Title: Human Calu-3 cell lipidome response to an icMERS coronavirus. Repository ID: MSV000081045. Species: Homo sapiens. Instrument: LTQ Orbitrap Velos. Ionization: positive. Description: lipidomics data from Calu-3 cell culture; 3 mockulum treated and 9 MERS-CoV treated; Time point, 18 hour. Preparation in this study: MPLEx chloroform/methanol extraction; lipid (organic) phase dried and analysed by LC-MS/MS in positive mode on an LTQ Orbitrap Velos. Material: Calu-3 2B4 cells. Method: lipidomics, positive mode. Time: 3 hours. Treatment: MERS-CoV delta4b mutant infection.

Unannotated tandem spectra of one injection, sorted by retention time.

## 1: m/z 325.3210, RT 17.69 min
205.1847 / 510,
207.1571 / 638,
221.1829 / 460,
235.2846 / 2295,
251.2104 / 400,
253.1945 / 2120,
265.1543 / 791,
266.1721 / 587,
267.2376 / 500,
271.2792 / 438,
289.3591 / 611,
307.2914 / 10000,
308.3702 / 5093

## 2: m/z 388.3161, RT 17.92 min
269.2476 / 1316,
324.9908 / 630,
328.2228 / 862,
329.0934 / 464,
332.3390 / 627,
333.1647 / 461,
353.2488 / 564,
370.2834 / 3237,
371.2414 / 10000

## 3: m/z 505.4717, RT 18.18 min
95.0952 / 428,
109.1008 / 683,
128.9539 / 891,
164.9208 / 590,
206.9775 / 615,
312.0591 / 525,
312.8041 / 427,
364.2929 / 10000,
376.1777 / 887,
432.2351 / 1198,
455.4425 / 438

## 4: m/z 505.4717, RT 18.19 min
228.1841 / 703,
243.1857 / 1575,
261.1765 / 2081,
278.2117 / 10000,
363.3740 / 946,
364.3291 / 8457,
445.2477 / 455,
447.4141 / 515,
449.2725 / 523,
487.3843 / 2720,
488.3299 / 5112

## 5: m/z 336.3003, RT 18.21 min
171.1033 / 576,
180.0403 / 673,
183.2162 / 777,
186.0042 / 871,
194.2184 / 1567,
195.1420 / 579,
210.1797 / 632,
214.1255 / 732,
222.1253 / 699,
228.1375 / 798,
242.2042 / 972,
249.3011 / 766,
251.0269 / 909,
252.2897 / 810,
279.1342 / 1266,
282.2939 / 710,
292.1119 / 837,
294.3389 / 2610,
295.1372 / 615,
301.3444 / 952,
318.2979 / 7036,
319.3607 / 10000

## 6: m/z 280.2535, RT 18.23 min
164.1511 / 409,
244.2452 / 1703,
245.2424 / 4058,
262.2940 / 3889,
263.2559 / 10000

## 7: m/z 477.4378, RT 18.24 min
103.8869 / 593,
159.0442 / 605,
250.2143 / 10000,
314.2799 / 1097,
333.6662 / 585,
393.0900 / 720,
436.2813 / 616

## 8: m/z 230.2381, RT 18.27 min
57.0833 / 803,
71.0175 / 612,
72.0882 / 759,
74.0386 / 984,
86.0271 / 706,
87.9924 / 10000,
89.0478 / 5347,
97.0313 / 521,
100.0714 / 1155,
101.0156 / 499,
102.0492 / 8608,
103.0298 / 5410,
116.0379 / 2717,
117.0421 / 3137,
130.1112 / 707,
131.1026 / 1091,
136.0697 / 502,
144.0637 / 572,
145.0263 / 1006,
159.1441 / 939,
173.1758 / 1101,
192.0844 / 547

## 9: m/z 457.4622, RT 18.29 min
228.1665 / 5430,
229.1808 / 10000,
230.1574 / 5493

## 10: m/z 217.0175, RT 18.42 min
95.1266 / 2126,
105.0662 / 1450,
108.9955 / 1569,
118.9845 / 4370,
121.1072 / 1860,
129.0065 / 1081,
131.0030 / 749,
133.0277 / 9106,
134.9968 / 3345,
147.0522 / 8955,
149.1516 / 839,
154.9901 / 2859,
157.0340 / 7329,
160.0834 / 1074,
161.0882 / 10000,
173.0266 / 6602,
174.0993 / 1409,
175.0800 / 5356,
176.0516 / 980,
189.1329 / 3772,
199.0997 / 8740,
200.1103 / 1550

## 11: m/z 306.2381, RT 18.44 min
123.0294 / 725,
151.1598 / 865,
152.1023 / 721,
154.0768 / 803,
163.8500 / 897,
180.1396 / 929,
184.1433 / 616,
191.2108 / 732,
194.2080 / 1694,
205.1669 / 852,
208.1579 / 640,
210.0989 / 1279,
246.0924 / 746,
248.1916 / 1053,
250.2083 / 1245,
251.1191 / 919,
260.2814 / 923,
270.2547 / 1039,
271.2189 / 3694,
278.1985 / 907,
288.2816 / 9756,
289.2630 / 10000

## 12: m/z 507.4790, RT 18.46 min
104.1060 / 1592,
105.0152 / 908,
126.8606 / 934,
166.0888 / 10000,
184.0724 / 1103,
187.1339 / 1009,
208.9806 / 866,
219.2294 / 867,
221.9467 / 871,
221.9597 / 814,
260.1939 / 978,
279.7022 / 1892,
280.2030 / 1673,
281.1551 / 1720,
299.1640 / 2539,
387.8127 / 1045,
422.1566 / 2904,
436.4848 / 836,
493.9243 / 1000

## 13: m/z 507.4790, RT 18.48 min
147.0564 / 906,
280.2446 / 3660,
281.1554 / 1260,
365.1058 / 1378,
394.4274 / 1561,
409.4691 / 1443,
419.4750 / 1071,
422.3579 / 3188,
423.2639 / 1459,
433.3188 / 2456,
436.1512 / 1539,
447.3675 / 2539,
448.3756 / 1703,
449.2791 / 1416,
451.2708 / 1064,
471.5240 / 929,
475.3222 / 854,
489.4340 / 10000,
490.4622 / 3625,
492.3871 / 1010,
498.2675 / 1223,
498.9552 / 1230

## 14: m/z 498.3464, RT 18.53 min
104.1069 / 4502,
105.1101 / 1555,
184.0735 / 10000,
185.0771 / 4041,
186.0779 / 2915,
480.3355 / 1550,
498.3456 / 5376

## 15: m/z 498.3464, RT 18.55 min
104.0188 / 551,
183.9941 / 2092,
184.9898 / 895,
186.0544 / 642,
478.3620 / 450,
479.3762 / 1261,
480.3369 / 10000

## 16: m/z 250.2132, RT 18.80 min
82.9880 / 3010,
95.1254 / 1581,
96.0694 / 2681,
109.0801 / 5767,
113.1200 / 1321,
119.0517 / 1599,
149.0713 / 2026,
151.1808 / 1343,
163.0771 / 1376,
166.0838 / 3420,
178.2046 / 10000,
233.1428 / 2267

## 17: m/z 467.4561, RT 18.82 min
228.1367 / 7031,
240.1802 / 10000,
353.0873 / 2688,
353.9119 / 1298,
362.1655 / 684,
407.3661 / 576,
431.3835 / 454,
449.2996 / 2031,
450.3212 / 619,
458.7269 / 404

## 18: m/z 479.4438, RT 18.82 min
125.0000 / 2328,
163.0158 / 4601,
181.0263 / 1812,
184.0735 / 929,
239.2376 / 430,
283.2638 / 439,
318.1627 / 437,
419.2560 / 10000,
420.2596 / 5284

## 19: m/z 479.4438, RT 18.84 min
251.2287 / 416,
419.2938 / 10000,
420.2759 / 7140,
421.2721 / 1176,
461.3194 / 832

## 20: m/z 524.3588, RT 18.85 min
104.1069 / 409,
184.0735 / 10000,
185.0771 / 3374,
186.0779 / 2242,
506.3513 / 440,
524.3625 / 601

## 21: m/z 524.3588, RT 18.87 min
183.9973 / 9043,
184.9987 / 3511,
185.9877 / 2788,
339.3688 / 430,
506.3980 / 10000

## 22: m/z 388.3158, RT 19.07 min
256.0124 / 786,
268.2614 / 518,
275.1473 / 445,
300.3167 / 619,
315.2305 / 801,
325.2919 / 623,
328.2922 / 1652,
332.2190 / 1102,
343.2402 / 565,
347.1898 / 865,
352.3212 / 578,
358.2400 / 610,
370.2914 / 5215,
371.3245 / 10000

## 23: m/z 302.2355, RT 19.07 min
96.0648 / 349,
116.8690 / 444,
135.9740 / 360,
168.8195 / 366,
179.2259 / 356,
180.8032 / 329,
227.7969 / 338,
275.1754 / 443,
302.2374 / 10000

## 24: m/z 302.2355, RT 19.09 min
201.2077 / 677,
217.1383 / 707,
218.1599 / 942,
243.2866 / 404,
267.2914 / 2174,
284.3021 / 1884,
285.2710 / 10000

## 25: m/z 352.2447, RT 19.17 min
165.0731 / 706,
193.0926 / 459,
194.1404 / 875,
210.2350 / 426,
238.0839 / 402,
270.2754 / 542,
280.2264 / 439,
292.1496 / 1431,
293.2018 / 817,
294.1921 / 406,
306.3082 / 1022,
310.3352 / 1730,
316.2653 / 412,
317.3784 / 988,
324.3447 / 409,
334.2785 / 10000,
335.2988 / 9785

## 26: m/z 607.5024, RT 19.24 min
233.1504 / 613,
294.3380 / 1558,
328.6640 / 806,
347.4031 / 721,
413.4225 / 1351,
431.4115 / 610,
487.3641 / 993,
489.5588 / 716,
523.4697 / 1899,
525.4161 / 628,
530.8200 / 641,
545.5818 / 665,
547.5146 / 1619,
549.4926 / 1091,
551.4692 / 3110,
563.4521 / 638,
571.5505 / 1439,
589.5502 / 10000,
590.4634 / 3491,
591.4908 / 1107,
598.1467 / 649,
599.1968 / 1087

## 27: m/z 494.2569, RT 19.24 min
104.1069 / 10000,
164.9227 / 569,
172.1678 / 587,
181.1228 / 1072,
182.9875 / 542,
184.0733 / 3179,
224.1981 / 619,
267.1651 / 1888,
285.1734 / 1088

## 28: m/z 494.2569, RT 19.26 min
104.1183 / 1926,
149.0882 / 630,
217.0777 / 2891,
240.2418 / 746,
267.2149 / 1680,
300.2491 / 6538,
308.3118 / 695,
321.3639 / 673,
394.0376 / 1475,
407.3295 / 1071,
409.2834 / 1178,
418.4129 / 745,
432.4449 / 772,
434.3537 / 4014,
435.3311 / 2539,
436.3570 / 1741,
448.4904 / 598,
450.4544 / 944,
458.4895 / 1774,
475.5379 / 2128,
476.4781 / 10000,
477.3197 / 5957

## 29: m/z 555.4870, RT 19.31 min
163.0692 / 455,
243.1154 / 2305,
261.1776 / 3162,
278.1977 / 10000,
327.0930 / 683,
495.4067 / 581,
497.2703 / 9038,
498.3056 / 551,
537.3954 / 1715,
538.4896 / 1292

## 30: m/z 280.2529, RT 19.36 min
178.1265 / 433,
244.1927 / 1830,
245.1854 / 4082,
262.2108 / 5161,
263.1945 / 10000

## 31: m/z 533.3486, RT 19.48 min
255.1598 / 2378,
278.2586 / 1791,
279.1815 / 3452,
280.2470 / 3276,
369.1921 / 1770,
413.2369 / 3062,
421.3111 / 1840,
445.3854 / 2085,
448.2135 / 1638,
451.1485 / 1519,
457.3870 / 1298,
459.3424 / 1836,
472.5233 / 1674,
475.3411 / 4185,
477.2780 / 1681,
487.2224 / 3752,
488.3078 / 1978,
490.3064 / 1401,
507.3014 / 1655,
515.4645 / 10000,
516.4340 / 6343,
524.8870 / 3914

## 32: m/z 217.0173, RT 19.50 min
105.0691 / 981,
109.0582 / 1089,
111.0240 / 886,
115.0234 / 701,
121.0395 / 1442,
129.1439 / 458,
130.0523 / 472,
133.0140 / 1721,
135.0348 / 1165,
147.0734 / 5864,
155.0427 / 8096,
156.1239 / 757,
157.0737 / 7031,
158.0149 / 1282,
160.0276 / 665,
161.1255 / 2810,
163.0069 / 663,
173.1227 / 9023,
175.1646 / 4624,
189.0891 / 1350,
199.0854 / 10000,
199.9685 / 616

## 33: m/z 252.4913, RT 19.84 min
151.1192 / 454,
193.1996 / 816,
195.0758 / 486,
211.0486 / 620,
217.2572 / 4119,
234.2126 / 1174,
235.1986 / 10000

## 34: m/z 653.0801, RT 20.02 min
219.1864 / 543,
220.2113 / 485,
400.0448 / 2083,
526.5295 / 10000,
568.2666 / 442,
596.4014 / 546,
597.3772 / 1193,
634.5323 / 637,
635.4696 / 1450

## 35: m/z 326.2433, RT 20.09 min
284.3048 / 615,
291.2426 / 1793,
298.2676 / 10000,
307.3538 / 737,
308.2492 / 3550,
309.2348 / 3582

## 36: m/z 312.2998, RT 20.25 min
109.1119 / 584,
122.9942 / 722,
136.0215 / 484,
152.0870 / 801,
172.0347 / 423,
177.0853 / 439,
191.2047 / 463,
209.0883 / 448,
227.0778 / 818,
238.2276 / 573,
239.2712 / 482,
241.2156 / 7881,
252.0784 / 1403,
254.1370 / 581,
256.2209 / 437,
259.1144 / 1515,
271.2099 / 709,
276.2423 / 1356,
277.2299 / 929,
284.3242 / 4243,
294.2915 / 10000,
295.2191 / 8643

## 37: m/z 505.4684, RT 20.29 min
122.9100 / 894,
128.9536 / 5131,
184.0734 / 10000,
198.9740 / 2685,
264.2318 / 2293,
319.1419 / 918,
350.7086 / 1206,
446.2743 / 2057,
462.2572 / 4160,
465.1639 / 1146,
469.8985 / 1222

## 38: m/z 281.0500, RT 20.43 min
245.1989 / 3992,
246.2273 / 1326,
262.2624 / 521,
263.2216 / 10000,
264.2325 / 4580

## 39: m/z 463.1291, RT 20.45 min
192.9732 / 1039,
265.2422 / 724,
297.1452 / 630,
308.3312 / 1156,
309.2970 / 794,
318.2676 / 765,
347.3719 / 841,
389.3095 / 698,
401.3724 / 646,
403.4293 / 3469,
404.3524 / 680,
405.3834 / 1083,
406.4226 / 661,
407.2760 / 863,
416.4973 / 698,
417.4958 / 1018,
419.2267 / 3988,
420.3385 / 2551,
427.3918 / 1677,
444.3745 / 4785,
445.3813 / 10000,
446.2684 / 4034

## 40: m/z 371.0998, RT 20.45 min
116.9680 / 4417,
149.0449 / 755,
195.0362 / 10000,
266.9991 / 4753,
268.9503 / 792,
281.0512 / 1149,
285.0099 / 8857,
287.1636 / 426,
299.0614 / 914,
315.1589 / 1261,
355.0699 / 1660

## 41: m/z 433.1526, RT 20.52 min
215.1371 / 1081,
223.0573 / 873,
244.9967 / 1017,
271.2132 / 1125,
279.1448 / 3503,
321.0728 / 2908,
335.2366 / 8325,
377.1264 / 10000

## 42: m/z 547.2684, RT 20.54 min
164.9073 / 1034,
221.0754 / 926,
294.2418 / 693,
431.4749 / 615,
441.3549 / 886,
455.9310 / 584,
459.3956 / 679,
462.1775 / 698,
465.2900 / 456,
471.3450 / 707,
473.4676 / 456,
485.3964 / 891,
487.3962 / 2024,
489.5656 / 1443,
490.3883 / 1799,
491.2817 / 10000,
503.3009 / 662,
511.4825 / 765,
515.4436 / 435,
528.5097 / 1720,
529.4827 / 8208,
530.5759 / 4275

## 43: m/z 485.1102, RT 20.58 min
132.9899 / 1923,
242.2340 / 9399,
243.2302 / 10000,
244.1953 / 1072,
351.1517 / 600,
466.3844 / 673,
467.3919 / 1202

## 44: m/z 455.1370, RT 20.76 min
199.0926 / 955,
209.0294 / 1039,
213.0950 / 2112,
213.7483 / 997,
227.1672 / 1135,
265.1461 / 1078,
267.1693 / 1129,
297.2160 / 984,
323.2356 / 955,
373.3766 / 1072,
375.2897 / 2037,
381.3062 / 1065,
395.1524 / 3337,
397.3834 / 1532,
398.2400 / 1370,
399.2865 / 1091,
409.3354 / 1785,
419.4204 / 1875,
436.5291 / 2473,
437.4535 / 10000,
438.5139 / 2534,
446.9435 / 6997

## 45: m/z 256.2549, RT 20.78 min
150.1500 / 527,
219.2732 / 600,
220.2201 / 5664,
221.2278 / 3416,
238.2394 / 10000,
239.2401 / 5913

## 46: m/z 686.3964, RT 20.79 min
131.0703 / 832,
175.0958 / 751,
219.2104 / 1135,
237.2214 / 989,
254.2477 / 2346,
255.2321 / 4143,
321.0289 / 1960,
377.0918 / 10000,
433.1544 / 1136,
445.2762 / 412

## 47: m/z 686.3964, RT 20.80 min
219.1636 / 482,
254.1983 / 5635,
255.2933 / 1168,
377.2101 / 4014,
405.3781 / 419,
431.1846 / 600,
433.2149 / 10000,
449.2575 / 470,
504.5105 / 685,
601.1451 / 426,
626.3491 / 471,
627.3243 / 493,
628.4579 / 608,
668.3198 / 1185,
669.5188 / 788

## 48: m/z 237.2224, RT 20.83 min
81.0000 / 527,
83.0522 / 606,
95.0536 / 602,
97.0670 / 676,
109.0526 / 699,
111.1247 / 573,
121.0433 / 520,
123.0620 / 825,
124.1441 / 488,
135.0274 / 682,
136.0246 / 657,
137.0685 / 693,
138.1250 / 485,
149.0690 / 681,
150.0922 / 493,
163.1529 / 536,
164.0977 / 690,
195.0366 / 733,
196.0571 / 1198,
219.2224 / 4695,
220.2234 / 10000

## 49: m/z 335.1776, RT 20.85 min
95.1294 / 424,
123.0717 / 660,
137.1429 / 540,
179.2067 / 541,
193.2256 / 710,
195.2144 / 453,
213.2057 / 666,
217.2292 / 439,
223.0933 / 1981,
237.2008 / 609,
243.1870 / 4697,
247.2280 / 596,
251.2938 / 1270,
265.2404 / 641,
271.2962 / 3203,
277.2092 / 1438,
279.1269 / 10000,
281.2350 / 509,
291.3339 / 524,
299.3404 / 1006,
307.2495 / 403,
317.2701 / 6030

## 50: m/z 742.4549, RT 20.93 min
184.0941 / 1772,
433.2950 / 1198,
459.3340 / 1122,
473.2874 / 1177,
479.5182 / 1163,
488.3417 / 1960,
502.5992 / 3289,
504.7179 / 1323,
533.2890 / 1586,
625.7927 / 1488,
630.6291 / 1020,
639.4675 / 1559,
657.2781 / 4614,
658.3578 / 1467,
681.7924 / 1335,
682.5223 / 1665,
683.6324 / 1749,
684.4806 / 2294,
698.4238 / 1680,
710.2493 / 1307,
724.6520 / 10000,
725.5931 / 4888

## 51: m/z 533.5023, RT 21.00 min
245.2472 / 799,
254.1525 / 4688,
263.2656 / 1638,
280.2118 / 10000,
292.1122 / 564,
474.3221 / 650,
515.3743 / 1256,
525.0250 / 596

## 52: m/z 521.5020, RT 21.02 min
242.1708 / 1427,
245.1612 / 858,
263.1711 / 1459,
280.2296 / 10000,
503.4661 / 724,
504.3315 / 493

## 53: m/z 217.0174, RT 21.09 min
85.0683 / 784,
105.0191 / 710,
119.0288 / 3967,
133.0282 / 10000,
147.0768 / 7812,
154.9980 / 1392,
157.0526 / 1963,
161.1195 / 4211,
173.0514 / 1047,
175.1546 / 2169,
176.0347 / 629,
189.1075 / 730,
199.1002 / 1279

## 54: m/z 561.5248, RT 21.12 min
245.1580 / 549,
246.2006 / 915,
247.1813 / 432,
263.1462 / 977,
264.1637 / 1821,
265.1837 / 740,
280.1879 / 4949,
281.2153 / 10000,
282.2045 / 4543

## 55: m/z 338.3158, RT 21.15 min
95.0444 / 757,
171.9377 / 897,
185.9915 / 916,
198.0637 / 1090,
212.1115 / 2910,
226.1057 / 3660,
240.0333 / 2432,
242.0421 / 1323,
253.2007 / 750,
254.2313 / 1284,
268.2013 / 1187,
278.2112 / 1597,
279.1799 / 651,
280.1376 / 1122,
282.2650 / 2883,
292.2024 / 1609,
296.2455 / 2712,
302.2516 / 1990,
303.3306 / 2507,
310.0822 / 980,
320.2093 / 5811,
321.2561 / 10000

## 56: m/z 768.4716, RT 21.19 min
184.0548 / 2918,
432.3981 / 1468,
433.4711 / 1825,
465.3605 / 2736,
488.2065 / 7908,
489.2818 / 10000,
490.3494 / 1268,
507.0627 / 1695,
627.7785 / 6312,
636.7047 / 1259,
670.6337 / 3880,
683.5474 / 2266,
684.3152 / 1325,
697.4334 / 1111,
707.5296 / 1605,
708.4897 / 1354,
709.6058 / 4177,
710.5786 / 1147,
733.4179 / 1445,
738.6022 / 2198,
750.5689 / 5978,
751.5692 / 3392

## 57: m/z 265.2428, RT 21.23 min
95.0855 / 362,
96.0888 / 392,
109.1011 / 442,
110.1046 / 395,
123.1164 / 356,
222.9777 / 301,
246.2299 / 1111,
247.2337 / 342,
265.2440 / 10000

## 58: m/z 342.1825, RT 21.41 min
209.2681 / 588,
230.0983 / 673,
231.0750 / 572,
243.2237 / 1394,
244.1647 / 2124,
246.2113 / 2800,
260.1831 / 1315,
261.2667 / 1793,
266.7114 / 603,
270.2126 / 550,
282.2620 / 779,
283.2922 / 541,
284.1776 / 760,
285.1939 / 1447,
286.1810 / 1192,
296.3141 / 609,
299.2510 / 1946,
300.2524 / 1447,
314.2991 / 614,
323.6613 / 581,
324.2800 / 10000,
325.3289 / 2786

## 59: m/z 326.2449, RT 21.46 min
109.0799 / 499,
123.0874 / 576,
151.1694 / 470,
165.0623 / 507,
251.0575 / 430,
266.2696 / 712,
267.2625 / 411,
281.2719 / 532,
284.2252 / 424,
290.2474 / 536,
291.2584 / 1248,
294.3007 / 433,
298.3555 / 10000,
307.3164 / 2148,
309.3217 / 2214

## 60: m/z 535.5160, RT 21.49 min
100.9672 / 3280,
202.0369 / 2660,
207.7823 / 2779,
213.0302 / 3144,
223.9686 / 2737,
232.1329 / 3059,
252.8983 / 5136,
254.1368 / 10000,
274.1735 / 3342,
275.0444 / 2973,
419.2802 / 2877,
420.1848 / 2859,
451.3574 / 2813,
475.3791 / 7654,
476.8744 / 6193

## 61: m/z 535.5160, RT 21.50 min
254.1555 / 854,
255.2799 / 480,
256.2542 / 3369,
263.3095 / 1133,
264.3323 / 444,
280.2850 / 10000,
281.2571 / 3638,
364.3885 / 569,
461.5164 / 533,
475.4590 / 1829,
491.4920 / 413,
493.2331 / 1135,
503.2146 / 1243,
517.5254 / 3435,
518.4725 / 1963,
519.2755 / 2012

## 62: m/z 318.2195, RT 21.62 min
121.1208 / 742,
128.0434 / 662,
135.0749 / 850,
190.1634 / 641,
191.0508 / 733,
201.1450 / 499,
203.2559 / 886,
206.2147 / 514,
219.1910 / 577,
227.2377 / 937,
233.1586 / 664,
234.1693 / 1099,
245.1867 / 518,
258.3047 / 731,
281.2996 / 655,
282.3386 / 2063,
285.2924 / 675,
286.2848 / 1384,
290.3040 / 1547,
299.3075 / 1669,
300.2816 / 10000,
301.2886 / 7817

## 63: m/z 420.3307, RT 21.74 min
171.0845 / 7114,
266.2486 / 3000,
403.2679 / 10000
